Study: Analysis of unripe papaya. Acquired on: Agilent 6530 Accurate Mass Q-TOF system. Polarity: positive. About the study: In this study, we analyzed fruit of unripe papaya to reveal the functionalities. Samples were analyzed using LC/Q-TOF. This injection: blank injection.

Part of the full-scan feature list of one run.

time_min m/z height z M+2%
17.09 923.012 2.2e4 - -
17.22 922.010 1.1e5 - -
17.22 121.051 4.1e4 - -
17.30 237.169 4.2e3 - -
17.45 924.014 3.9e3 - -
17.61 922.010 1.0e5 1 -
17.62 121.051 3.7e4 1 -
17.74 924.014 3.7e3 - -
18.00 922.010 1.1e5 1 -
18.00 121.051 4.1e4 - -
18.35 122.053 3.1e3 - -
18.38 922.010 9.8e4 1 3
18.38 121.051 4.6e4 - -
18.49 140.954 3.0e3 - -
18.76 922.010 9.4e4 1 -
18.76 121.051 4.0e4 1 -
18.76 251.185 6.9e3 - -
18.78 149.044 1.8e4 - -
18.93 128.952 2.7e3 - -
18.99 924.014 3.3e3 - -
19.03 923.012 1.8e4 - -
19.12 922.010 9.4e4 - -
19.12 121.051 4.1e4 - -
19.14 122.053 3.7e3 - -
19.16 182.190 7.2e3 - -
19.49 122.053 3.4e3 - -
19.50 922.010 9.2e4 - -
19.53 121.051 4.3e4 - -
19.53 923.012 1.9e4 - -
19.54 150.045 2.8e3 - -
19.56 924.014 3.6e3 - -
19.59 140.955 3.7e3 - -
19.85 101.096 4.0e3 - -
19.85 107.071 2.1e4 - -
19.86 89.060 1.1e4 - -
19.86 163.133 8.6e4 1 -
19.86 180.159 4.3e3 - -
19.87 185.114 8.2e3 - -
19.88 922.010 8.9e4 1 -
19.88 121.051 4.3e4 1 -
20.09 924.014 3.2e3 - -
20.21 158.001 3.4e3 - -
20.24 309.227 3.6e3 1 -
20.29 922.010 9.0e4 1 -
20.29 121.051 4.4e4 - -
20.33 207.158 3.0e3 - -
20.47 924.015 3.1e3 - -
20.65 922.010 8.7e4 1 -
20.67 121.051 4.6e4 1 -
20.73 924.014 3.2e3 - -
20.77 140.957 2.8e3 - -
21.01 158.967 5.3e3 - -
21.02 923.012 1.6e4 - -
21.05 922.010 8.1e4 - -
21.05 121.051 4.6e4 1 -
21.38 122.053 3.6e3 - -
21.41 158.001 3.0e3 - -
21.42 922.010 7.8e4 1 -
21.43 121.051 4.5e4 - -
21.58 924.014 3.0e3 - -
21.81 922.010 8.3e4 1 -
21.81 121.051 5.0e4 1 -
21.87 122.053 3.8e3 - -
22.16 922.010 7.6e4 1 -
22.18 121.051 4.9e4 - -
22.23 188.200 1.3e4 1 -
22.27 175.096 3.4e3 - -
22.29 111.044 2.8e3 - -
22.30 143.070 4.3e3 - -
22.41 924.014 3.0e3 - -
22.48 158.968 5.0e3 - -
22.56 922.010 7.4e4 1 -
22.56 121.051 5.0e4 - -
22.64 246.242 9.2e3 - -
22.68 122.053 3.5e3 - -
22.78 140.955 2.6e3 - -
22.83 924.014 2.8e3 - -
22.89 923.012 1.4e4 - -
22.92 922.010 7.3e4 - -
22.92 121.051 5.0e4 - -
22.99 140.957 2.6e3 - -
23.02 226.180 3.8e3 - -
23.02 244.191 5.9e3 - -
23.27 122.053 3.8e3 - -
23.29 922.010 7.3e4 1 -
23.32 121.051 5.3e4 - -
23.61 923.012 1.4e4 1 -
23.61 191.164 5.0e3 - -
23.61 59.051 3.1e3 - -
23.68 261.110 3.4e3 - -
23.69 922.010 7.0e4 - -
23.69 121.051 4.8e4 1 -
23.75 924.014 2.7e3 - -
24.07 922.010 7.0e4 1 -
24.07 121.051 5.6e4 - -
24.09 308.207 3.0e3 - -
24.15 163.075 2.7e4 - -
24.16 105.034 4.6e3 - -
24.17 262.113 3.8e3 - -
24.17 924.014 2.9e3 - -
24.18 164.078 3.8e3 - -
24.31 122.053 3.9e3 - -
24.38 262.113 8.6e3 1 -
24.39 277.083 4.6e3 - -
24.39 240.131 1.3e4 - -
24.39 284.185 2.6e3 - -
24.39 59.050 1.1e4 - -
24.39 105.034 1.0e4 1 -
24.39 77.039 3.1e3 - -
24.40 239.128 9.2e4 - -
24.40 163.075 6.9e4 1 -
24.40 261.109 5.8e4 - -
24.41 117.091 1.1e4 - -
24.44 922.010 6.5e4 1 -
24.44 121.051 5.0e4 - -
24.53 87.044 1.0e4 - -
24.53 206.146 2.7e3 - -
24.54 222.170 5.6e3 - -
24.54 205.143 2.3e4 - -
24.56 163.129 2.9e3 - -
24.56 227.126 2.8e3 - -
24.74 924.015 2.9e3 - -
24.82 922.010 6.5e4 1 -
24.82 121.051 5.4e4 1 -
24.85 250.178 3.8e3 - -
24.86 228.195 2.5e4 1 -
24.95 274.274 2.8e4 1 -
24.99 192.138 4.6e3 - -
25.04 140.958 2.6e3 - -
25.09 217.107 2.6e3 - -
25.18 228.195 3.0e3 - -
25.19 922.010 6.7e4 1 -
25.20 121.051 5.9e4 - -
25.44 158.153 2.0e4 1 -
25.44 239.128 4.2e3 - -
25.45 115.076 6.1e3 - -
25.47 237.112 7.7e3 1 -
25.49 239.126 3.9e3 - -
25.49 923.012 1.3e4 - -
25.58 922.010 6.7e4 - -
25.58 121.051 5.8e4 - -
25.72 261.110 3.9e3 - -
25.74 158.968 4.3e3 - -
25.81 122.053 4.3e3 - -
25.84 239.130 3.1e3 - -
25.90 923.012 1.3e4 1 -
25.93 922.010 6.2e4 - -
25.93 121.051 5.7e4 - -
26.02 258.242 3.9e3 - -
26.20 158.970 3.3e3 - -
26.23 178.122 5.4e3 1 -
26.26 122.054 5.0e3 - -
26.30 121.139 3.1e3 - -
26.33 922.010 6.5e4 1 4
26.33 121.051 5.9e4 - -
26.42 158.968 3.5e3 - -
26.43 230.247 2.0e4 - -
26.44 231.250 3.0e3 - -
26.48 217.107 3.1e3 - -
26.51 924.015 2.6e3 - -
26.53 239.127 2.7e3 - -
26.68 122.053 4.8e3 - -
26.68 923.012 1.3e4 - -
26.71 922.010 6.3e4 - -
26.71 121.051 6.2e4 - -
26.77 239.128 3.0e3 - -
26.98 924.014 2.9e3 - -
27.05 149.024 3.3e3 - -
27.06 177.054 4.4e3 1 -
27.08 121.051 6.5e4 1 -
27.08 922.010 6.2e4 1 -
27.15 239.128 3.0e3 - -
27.30 327.008 5.8e3 - -
27.31 329.005 6.4e3 - -
27.46 121.051 6.4e4 1 -
27.46 922.010 6.0e4 1 -
27.48 217.143 2.7e3 - -
27.55 158.969 3.1e3 - -
27.74 924.014 2.7e3 - -
27.78 122.053 5.1e3 - -
27.79 121.139 3.7e3 - -
27.84 415.211 2.5e4 - -
27.84 121.051 6.8e4 - -
27.84 922.010 6.3e4 1 -
27.84 432.238 2.1e4 1 6
27.84 437.193 3.4e3 1 -
27.85 446.253 2.8e3 - -
27.86 416.214 7.2e3 1 -
27.86 460.268 4.1e3 1 -
27.87 217.143 2.7e3 - -
27.92 239.128 3.0e3 - -
27.98 239.128 2.8e3 - -
28.06 111.117 6.8e3 - -
28.07 129.127 1.2e4 - -
28.08 199.169 3.2e3 - -
28.13 158.969 2.7e3 - -
28.13 239.133 2.6e3 - -
28.19 121.051 6.9e4 1 -
28.19 922.010 6.3e4 - -
28.27 158.967 2.6e3 - -
